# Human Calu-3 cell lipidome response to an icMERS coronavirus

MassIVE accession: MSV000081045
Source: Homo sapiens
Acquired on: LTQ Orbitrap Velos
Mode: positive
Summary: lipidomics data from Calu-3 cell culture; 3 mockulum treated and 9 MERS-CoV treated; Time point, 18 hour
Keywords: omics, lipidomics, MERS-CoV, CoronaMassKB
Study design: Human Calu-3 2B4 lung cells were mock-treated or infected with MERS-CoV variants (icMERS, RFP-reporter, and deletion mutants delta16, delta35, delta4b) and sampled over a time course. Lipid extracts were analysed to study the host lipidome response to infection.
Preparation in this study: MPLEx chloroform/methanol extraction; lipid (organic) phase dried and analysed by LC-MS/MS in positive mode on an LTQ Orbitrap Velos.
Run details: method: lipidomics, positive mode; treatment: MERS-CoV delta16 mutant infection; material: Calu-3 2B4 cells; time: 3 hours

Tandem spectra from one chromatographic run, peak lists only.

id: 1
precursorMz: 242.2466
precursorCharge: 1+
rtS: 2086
msms:
  225.0929: 71
  224.1026: 100
  207.2430: 31
  206.2139: 14
  202.0901: 7
  201.1241: 12
  200.0768: 19
  199.1799: 4
  196.1279: 7
  189.0614: 3
  188.1877: 4
  187.0587: 13
  184.0799: 16
  182.9908: 15
  181.9634: 17
  181.0862: 4
  179.1377: 8
  178.1229: 3
  175.0147: 8
  169.0938: 4
  166.0377: 4
  165.1639: 7
  160.9120: 6
  149.1178: 3
  143.9984: 4
  142.0119: 4
  139.1281: 3
  137.1359: 7
  127.8780: 4
  107.0110: 4

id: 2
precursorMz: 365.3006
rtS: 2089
msms:
  365.3012: 74
  348.2816: 18
  347.3088: 100
  337.4122: 7
  323.1289: 6
  321.1404: 4
  311.3238: 6
  309.3525: 9
  308.0500: 4
  306.9847: 15
  305.3170: 15
  295.3218: 5
  291.2217: 6
  282.8731: 6
  281.2782: 7
  277.1870: 5
  253.2867: 6
  227.2044: 3
  221.2033: 7
  213.1207: 3
  211.1865: 5
  193.0720: 4
  157.1073: 3
  137.0055: 7
  133.0748: 3
  123.0509: 4
  109.0701: 4
  95.0708: 4

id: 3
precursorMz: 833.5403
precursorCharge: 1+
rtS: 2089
msms:
  746.4805: 5
  592.2629: 16
  546.2568: 7
  498.2224: 24
  486.2216: 23
  380.1801: 13
  219.1738: 83
  213.0906: 16
  203.1437: 3
  184.0725: 12
  163.1113: 100
  147.0800: 3
  107.0486: 62

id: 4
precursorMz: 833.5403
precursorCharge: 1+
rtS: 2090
msms:
  816.2670: 3
  775.4366: 3
  747.7201: 3
  746.6555: 5
  704.4302: 33
  703.3700: 5
  648.3559: 93
  647.3491: 8
  634.7170: 5
  592.2975: 100
  590.9387: 3

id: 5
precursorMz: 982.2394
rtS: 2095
msms:
  965.2840: 5
  626.2361: 31
  608.2021: 100
  340.0206: 13

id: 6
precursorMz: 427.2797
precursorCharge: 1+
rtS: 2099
msms:
  410.3766: 13
  409.3515: 64
  391.4434: 9
  385.3534: 5
  384.0822: 3
  381.3043: 7
  380.3690: 3
  369.0647: 10
  367.6723: 4
  367.0668: 15
  365.0580: 4
  350.7409: 3
  343.2080: 7
  342.1429: 5
  341.3033: 5
  339.3913: 4
  329.2338: 11
  327.2924: 4
  315.2644: 15
  301.2439: 5
  297.2999: 3
  288.8427: 3
  287.1772: 24
  269.1800: 100
  255.1767: 3
  211.2158: 15
  202.9896: 3
  185.0773: 13
  183.1444: 7
  141.0869: 4
  128.9542: 13
  123.0646: 3
  111.0986: 8

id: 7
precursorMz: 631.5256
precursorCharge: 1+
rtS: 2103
msms:
  631.5264: 100
  559.4867: 1
  558.4760: 1
  545.4634: 3
  544.4632: 2
  519.4017: 12
  518.3991: 11
  517.3956: 2
  502.4090: 1
  488.3977: 1
  477.4050: 4
  476.4007: 6
  475.3967: 2
  454.9743: 2
  433.3396: 4
  432.3380: 5
  431.3344: 2
  365.2784: 1

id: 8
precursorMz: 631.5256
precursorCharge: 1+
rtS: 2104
msms:
  545.5312: 15
  544.5989: 17
  519.4287: 89
  518.4487: 100
  517.4692: 22
  489.4688: 9
  488.4499: 7
  477.4496: 4
  476.4620: 11
  463.3777: 5
  462.4479: 6
  433.3827: 12
  432.3890: 24
  431.3172: 9
  365.2886: 4
  364.2866: 4

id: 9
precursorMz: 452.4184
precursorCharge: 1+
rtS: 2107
msms:
  443.8849: 25
  442.8396: 5
  435.3887: 72
  434.4234: 100
  425.1767: 4
  424.3749: 11
  422.5104: 7
  420.4670: 4
  417.3881: 11
  410.4935: 6
  407.6951: 4
  406.4916: 5
  399.4420: 7
  392.4455: 20
  390.4677: 7
  381.3678: 5
  380.4149: 8
  379.3720: 3
  371.2739: 4
  368.1464: 12
  367.1822: 21
  352.4351: 5
  349.2443: 3
  348.2518: 4
  338.2727: 4
  335.2467: 4
  312.1992: 10
  293.3666: 8
  292.3359: 3
  283.7064: 4
  259.0221: 16
  240.2719: 4
  191.1804: 4
  174.1972: 6
  168.1855: 4
  153.1937: 4

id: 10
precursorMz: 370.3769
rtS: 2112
msms:
  353.0431: 4
  352.3563: 13
  329.0060: 9
  310.9957: 9
  268.9491: 7
  195.0356: 100
  116.9675: 11

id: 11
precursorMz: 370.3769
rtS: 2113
msms:
  362.2750: 5
  355.0298: 52
  353.1983: 28
  352.3121: 100
  334.3863: 13
  329.0119: 56
  323.3883: 5
  311.1028: 9
  310.2285: 6
  309.3183: 4
  295.0195: 11
  268.9220: 6
  194.9942: 16
  124.0448: 7
  123.0043: 3
  97.0612: 7
  95.0579: 4

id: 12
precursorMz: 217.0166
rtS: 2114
msms:
  200.2145: 6
  199.0664: 61
  175.9887: 17
  175.0565: 7
  173.8699: 4
  173.0541: 67
  160.1782: 4
  158.0250: 3
  157.0489: 100
  155.0790: 49
  129.0054: 8
  115.0774: 5
  114.0594: 4
  111.0497: 13

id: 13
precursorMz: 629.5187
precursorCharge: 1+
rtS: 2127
msms:
  629.5203: 100
  614.4971: 2
  557.4753: 1
  543.4603: 8
  517.3960: 37
  487.3987: 3
  475.3977: 8
  461.3336: 3
  431.3357: 21
  363.2733: 2
  283.2626: 2

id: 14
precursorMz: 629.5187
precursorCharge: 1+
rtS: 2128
msms:
  543.5141: 15
  518.4752: 7
  517.4710: 100
  487.4554: 8
  475.4762: 6
  461.4707: 5
  431.3842: 23
  364.4314: 4

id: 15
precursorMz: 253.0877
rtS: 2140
msms:
  236.1257: 23
  235.1514: 100
  225.2135: 6
  217.2367: 12
  210.9946: 62
  207.2280: 11
  197.2253: 7
  196.1965: 20
  194.9886: 51
  194.0716: 4
  193.0710: 33
  176.9508: 5
  169.0211: 6
  165.1372: 4
  153.0704: 5
  150.9911: 5
  140.1507: 3
  138.1330: 8
  137.1292: 6
  129.0265: 4
  125.0635: 4
  123.1017: 5
  115.0667: 4
  111.1171: 4
  95.0929: 6

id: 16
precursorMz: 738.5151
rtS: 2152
msms:
  738.5168: 13
  186.0772: 11
  185.0765: 25
  184.0728: 100

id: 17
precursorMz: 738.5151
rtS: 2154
msms:
  721.6932: 3
  720.5296: 6
  185.9458: 12
  184.9540: 26
  183.9478: 100

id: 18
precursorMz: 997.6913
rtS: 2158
msms:
  912.5838: 8
  686.5615: 39
  685.5587: 100

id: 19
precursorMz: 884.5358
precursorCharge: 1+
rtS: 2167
msms:
  867.1605: 66
  866.2101: 36
  862.6715: 37
  857.6140: 22
  854.5558: 27
  853.8909: 23
  849.5772: 20
  841.1282: 23
  840.0882: 16
  826.6163: 46
  825.6649: 20
  824.8245: 19
  823.6552: 15
  822.8189: 31
  813.9647: 14
  811.7115: 18
  810.5568: 23
  799.7968: 76
  798.7119: 32
  797.7300: 100
  796.2490: 25
  764.5154: 14
  761.7416: 22
  739.8895: 29
  699.8013: 28
  685.7372: 21
  638.2303: 16
  631.5239: 19
  624.4973: 24
  602.3181: 25
  593.7855: 15
  510.0243: 21
  387.2714: 20
  373.4558: 15
  354.0893: 28
  227.2108: 21

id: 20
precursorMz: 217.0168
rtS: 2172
msms:
  200.1874: 4
  199.0990: 78
  176.0609: 17
  173.1002: 56
  171.0410: 5
  161.1560: 5
  157.9624: 6
  157.0179: 100
  155.0716: 47
  129.1738: 9
  115.0344: 11
  110.9968: 5
  107.0902: 4
  83.0955: 4

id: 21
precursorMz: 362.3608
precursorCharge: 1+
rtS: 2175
msms:
  355.3619: 11
  346.3133: 6
  345.2935: 100
  344.3387: 29
  327.1073: 7
  320.3204: 15
  317.2924: 4
  313.3795: 6
  307.2062: 6
  305.1660: 9
  304.3028: 8
  303.2179: 5
  302.3451: 13
  288.1005: 4
  281.1251: 7
  278.1301: 11
  274.2310: 7
  244.1137: 4
  237.1454: 9
  233.1863: 5
  227.2599: 4
  223.2297: 5
  201.0681: 5
  183.1361: 5
  177.1756: 5
  175.2041: 6
  166.1597: 8
  155.0137: 4
  149.1471: 5
  147.0876: 6
  137.0859: 7
  119.0800: 5
  117.1320: 6
  97.0071: 7
  95.0462: 4
  89.0819: 5

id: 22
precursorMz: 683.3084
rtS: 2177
msms:
  666.3538: 100
  665.5352: 24
  625.6052: 5
  623.5040: 4
  598.2672: 5

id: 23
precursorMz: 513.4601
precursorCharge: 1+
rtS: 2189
msms:
  504.9884: 7
  504.3304: 10
  502.0083: 5
  497.8759: 7
  496.4344: 73
  495.2835: 100
  488.1174: 9
  479.5247: 7
  478.6656: 5
  477.4362: 11
  472.3301: 5
  471.2737: 6
  470.3256: 7
  469.1623: 14
  458.4666: 60
  457.5190: 5
  456.0680: 23
  455.2693: 43
  453.2750: 17
  440.2953: 5
  439.1579: 7
  437.5125: 5
  429.4395: 8
  428.8384: 11
  426.4962: 11
  402.3140: 13
  401.4890: 13
  387.3531: 16
  383.2462: 7
  373.3072: 8
  369.3955: 5
  354.3774: 6
  345.3650: 7
  341.4169: 9
  325.2570: 7
  311.3241: 11

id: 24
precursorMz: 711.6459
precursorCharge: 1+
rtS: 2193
msms:
  703.3649: 32
  694.5515: 74
  693.5468: 82
  685.3596: 16
  681.6057: 18
  675.7225: 22
  667.9277: 27
  667.2720: 14
  665.4298: 18
  655.6821: 30
  654.4935: 18
  653.6429: 100
  652.7725: 28
  651.9845: 22
  651.2964: 31
  650.4266: 24
  639.4673: 12
  633.8016: 17
  629.3233: 28
  627.2034: 93
  622.7258: 20
  616.5876: 14
  613.6968: 17
  588.5333: 17
  570.7034: 13
  562.3434: 13
  553.3657: 25
  527.5631: 12
  510.9022: 15
  481.6804: 13
  469.4391: 19
  435.3717: 60
  429.3994: 15
  427.3192: 13
  393.3370: 18
  368.1544: 21

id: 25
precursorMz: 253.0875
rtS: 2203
msms:
  236.1570: 14
  235.1598: 100
  217.2022: 25
  212.2562: 5
  210.9651: 90
  210.0901: 5
  207.1710: 6
  197.0766: 6
  196.1526: 26
  194.9584: 57
  193.0263: 43
  179.0799: 6
  177.9889: 4
  176.9037: 5
  174.9808: 6
  168.9050: 10
  164.9904: 5
  151.0305: 5
  137.9930: 12
  137.1660: 8
  123.0654: 9
  110.9723: 5
  109.0597: 5
  95.0648: 5
  59.0308: 30

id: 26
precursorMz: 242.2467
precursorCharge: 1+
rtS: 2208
msms:
  229.0784: 3
  225.2343: 100
  224.2383: 99
  223.0583: 6
  214.1825: 6
  207.1525: 12
  206.2122: 4
  201.9801: 3
  201.0063: 19
  200.2211: 15
  198.1247: 7
  193.1831: 4
  189.1787: 11
  186.1711: 4
  184.1593: 16
  183.1393: 17
  182.0500: 35
  173.0823: 10
  169.1324: 7
  168.0808: 15
  161.0506: 5
  157.9994: 7
  156.0318: 3
  154.0259: 5
  142.1634: 10
  123.0658: 5
  116.0858: 9
  102.0928: 11
  100.0845: 4
  95.0825: 4

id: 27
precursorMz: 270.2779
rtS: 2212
msms:
  253.1919: 100
  252.1811: 77
  229.0324: 11
  228.1586: 7
  226.1937: 5
  212.1382: 6
  211.1765: 3
  209.1094: 3
  206.9954: 18
  195.1337: 7
  184.8711: 10
  183.0805: 8
  179.2209: 4
  170.1031: 3
  168.2024: 6
  153.1251: 3
  109.1197: 5
  102.0638: 4
  98.9943: 4
  87.9627: 5
  74.0149: 5

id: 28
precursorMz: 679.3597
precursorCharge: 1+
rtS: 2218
msms:
  662.5965: 56
  661.5447: 100
  657.5065: 6
  649.1218: 10
  644.6237: 13
  643.6945: 20
  635.7278: 6
  623.7167: 16
  622.4878: 12
  621.7552: 14
  619.5710: 29
  605.5721: 14
  603.4323: 12
  597.4778: 14
  594.1888: 24
  581.5441: 6
  578.5844: 5
  559.6231: 9
  536.4568: 9
  533.6441: 6
  490.3238: 6
  486.5101: 5
  485.3468: 7
  480.3598: 5
  425.4388: 5
  378.3126: 6
  348.2572: 7
  333.2048: 9
  330.1792: 8
  320.2571: 11
  319.0992: 9
  316.3941: 5
  292.3222: 6
  291.3391: 5
  185.1039: 8
  184.0192: 16

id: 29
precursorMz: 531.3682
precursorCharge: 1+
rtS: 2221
msms:
  514.3519: 25
  513.3710: 100
  512.1920: 9
  496.5701: 17
  495.2982: 9
  489.5045: 9
  488.2762: 15
  487.1820: 10
  473.3073: 13
  472.1724: 6
  471.1883: 42
  469.3541: 14
  468.2538: 9
  465.5481: 9
  460.9543: 6
  459.3274: 13
  458.5295: 10
  454.3885: 6
  449.2934: 9
  446.9482: 11
  446.0910: 17
  443.4381: 8
  438.0492: 6
  429.2880: 5
  427.3098: 6
  411.1383: 5
  403.2701: 8
  401.4171: 13
  398.2016: 5
  363.3763: 6
  347.2200: 6
  341.2043: 5
  271.2086: 11
  268.9655: 8
  263.1294: 5
  221.2227: 5

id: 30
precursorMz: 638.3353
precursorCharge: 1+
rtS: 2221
msms:
  582.2444: 100
  581.2396: 13
  526.1816: 32
  525.1774: 9
  470.1199: 3
  394.0887: 6
  393.0849: 8
  337.0231: 3

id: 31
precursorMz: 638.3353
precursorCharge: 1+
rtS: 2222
msms:
  621.3530: 100
  582.2885: 57
  581.3141: 11

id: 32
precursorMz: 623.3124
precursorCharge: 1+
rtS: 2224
msms:
  623.3151: 100
  566.2503: 3
  510.1870: 2
  435.1585: 13
  434.1563: 59
  433.1529: 36
  378.0938: 6
  377.0906: 7
  321.0283: 3
  296.1119: 3
  295.1089: 3
  244.9970: 7
  239.0463: 2
  223.0514: 2
  190.1668: 2
  189.1635: 2
  148.1199: 3
  147.1166: 7

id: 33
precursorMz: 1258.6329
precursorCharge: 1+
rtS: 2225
msms:
  1240.3466: 74
  1218.8124: 57
  1217.7843: 15
  1215.7706: 32
  1214.4915: 88
  1213.6030: 16
  1197.9403: 74
  1196.1667: 12
  1174.4456: 50
  1173.7128: 31
  1117.5704: 15
  1112.7473: 15
  1099.9636: 100
  1098.7435: 47
  1090.4525: 48
  1033.7831: 43
  1026.6157: 64
  989.0070: 81
  898.9434: 23
  883.9438: 49
  845.1388: 8
  820.4706: 28
  638.4421: 41
  621.4356: 36
  561.5895: 36
  412.0709: 63

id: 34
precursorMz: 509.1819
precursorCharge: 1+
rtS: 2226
msms:
  453.1866: 100
  397.1521: 8
  279.1514: 13
  223.1047: 19

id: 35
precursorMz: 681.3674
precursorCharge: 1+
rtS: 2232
msms:
  672.2841: 5
  663.5300: 27
  662.2946: 6
  645.5762: 4
  639.4913: 7
  625.4783: 5
  623.4932: 6
  622.4229: 49
  621.3273: 100
  593.7896: 4
  583.4535: 9
  557.6989: 3
  519.4512: 4
  500.5922: 4
  221.1409: 3
  184.0310: 12

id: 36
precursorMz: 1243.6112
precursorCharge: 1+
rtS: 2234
msms:
  623.3956: 71
  622.3984: 100
  621.3828: 62
  509.2331: 5

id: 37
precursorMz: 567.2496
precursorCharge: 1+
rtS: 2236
msms:
  511.2134: 100
  510.2715: 46
  509.2832: 6
  455.1600: 5
  454.1734: 4
  337.1610: 7
  336.1794: 8
  335.1846: 4
  280.0825: 3
  273.1659: 4
  272.1819: 5
  271.1563: 4

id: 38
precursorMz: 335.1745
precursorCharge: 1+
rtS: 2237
msms:
  317.2571: 4
  283.1449: 3
  281.1359: 6
  279.1019: 100
  277.1379: 12
  271.1883: 27
  243.1634: 38
  223.0218: 22
  215.1288: 7
  213.2070: 5
  205.0102: 5
  193.0803: 3

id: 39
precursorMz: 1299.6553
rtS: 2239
msms:
  1282.0366: 100
  1269.3561: 40
  1264.1885: 18
  1255.9561: 11
  1253.7087: 21
  1241.9117: 10
  1239.2201: 14
  1237.4838: 24
  1213.4731: 20
  1179.9504: 26
  1148.3663: 50
  1112.2124: 12
  1093.4677: 12
  1092.7130: 23
  1069.2936: 29
  1001.7090: 57
  971.7543: 14
  961.8633: 24
  880.4479: 18
  835.7606: 20
  831.7509: 19
  806.5704: 36
  795.5508: 26
  787.6949: 9
  753.7075: 7
  679.4874: 26
  579.0838: 11

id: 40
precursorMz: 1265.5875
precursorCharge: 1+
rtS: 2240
msms:
  910.1194: 4
  860.9836: 3
  854.6985: 4
  724.4296: 4
  690.2720: 4
  645.2955: 58
  644.2944: 100
  643.2908: 62
  390.2176: 4
  365.8846: 5
  352.3032: 4
  294.6971: 4
  245.2221: 4
  232.0324: 3
  119.0715: 4
  111.1094: 4
